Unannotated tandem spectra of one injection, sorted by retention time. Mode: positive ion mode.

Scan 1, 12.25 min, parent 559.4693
mz,intensity
557.453,68
559.468,100

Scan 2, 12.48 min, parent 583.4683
mz,intensity
581.437,6
583.468,100

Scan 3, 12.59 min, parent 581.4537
mz,intensity
581.453,100

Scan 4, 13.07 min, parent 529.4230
mz,intensity
529.422,100

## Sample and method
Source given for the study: Homo sapiens
Mass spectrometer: maXis
Project: Mattress Dust
MassIVE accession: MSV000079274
